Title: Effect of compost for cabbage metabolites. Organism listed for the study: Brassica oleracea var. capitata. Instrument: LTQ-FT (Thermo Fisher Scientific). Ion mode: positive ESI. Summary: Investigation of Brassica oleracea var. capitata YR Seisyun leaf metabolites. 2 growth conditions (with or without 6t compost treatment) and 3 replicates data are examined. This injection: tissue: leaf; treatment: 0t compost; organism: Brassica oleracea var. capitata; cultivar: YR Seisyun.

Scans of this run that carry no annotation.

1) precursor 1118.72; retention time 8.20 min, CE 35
**strong (>25%)** 1008.52

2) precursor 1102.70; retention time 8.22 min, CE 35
**weak (<25%)** 1083.74 1074.70 1073.46 1044.46 1043.38 988.61 971.41 970.63 893.52 892.47 891.38 875.43 860.36 746.21 608.28 607.24 598.37 514.23 487.45 486.29 485.31 391.24 339.20
**strong (>25%)** 1084.62 666.38 665.31 648.26 647.26

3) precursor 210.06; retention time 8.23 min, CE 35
**weak (<25%)** 175.02
**strong (>25%)** 192.94

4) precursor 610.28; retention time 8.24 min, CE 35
**weak (<25%)** 592.33 578.31 577.28 437.11 436.16 434.29 369.31 368.20 366.28 365.27 348.22 236.19 224.17 195.15 174.23
**strong (>25%)** 449.30 448.23 398.29 397.28

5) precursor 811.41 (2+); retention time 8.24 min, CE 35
**weak (<25%)** 1222.52 1221.63 1166.52 1165.56 1164.54 1066.52 1065.47 995.56 994.41 801.77 794.00 793.16 788.50 787.85 738.11 737.44 728.12 723.57 722.66 680.97 666.52 665.83
**strong (>25%)** 736.60 680.12

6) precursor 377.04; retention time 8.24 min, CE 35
**strong (>25%)** 308.98 307.99

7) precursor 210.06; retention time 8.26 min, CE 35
**weak (<25%)** 174.99
**strong (>25%)** 192.88

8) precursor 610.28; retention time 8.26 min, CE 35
**weak (<25%)** 591.35 578.34 577.26 449.22 437.25 436.18 435.55 434.20 380.20 369.31 368.17 366.26 365.30 236.21 224.20 195.21 174.19
**strong (>25%)** 448.21 398.27 397.29

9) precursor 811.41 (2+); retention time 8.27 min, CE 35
**weak (<25%)** 1223.60 1222.63 1221.59 1166.57 1165.61 1164.59 1066.56 1065.45 994.44 801.77 793.97 793.22 789.09 788.19 737.48 727.89 723.49 722.69 680.98 671.59 667.09 666.14 308.25
**strong (>25%)** 736.64 680.10

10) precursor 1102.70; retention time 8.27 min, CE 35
**weak (<25%)** 1083.56 1074.67 1044.49 1043.43 989.28 971.51 893.53 892.41 891.57 876.45 875.35 745.53 637.39 632.38 608.21 607.26 598.41 514.19 504.24 487.30 486.29 485.25 339.18
**strong (>25%)** 1084.58 666.33 665.28 648.35 647.24

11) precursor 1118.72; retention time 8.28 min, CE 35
**strong (>25%)** 472.32

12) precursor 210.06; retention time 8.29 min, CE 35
**weak (<25%)** 174.95
**strong (>25%)** 192.95
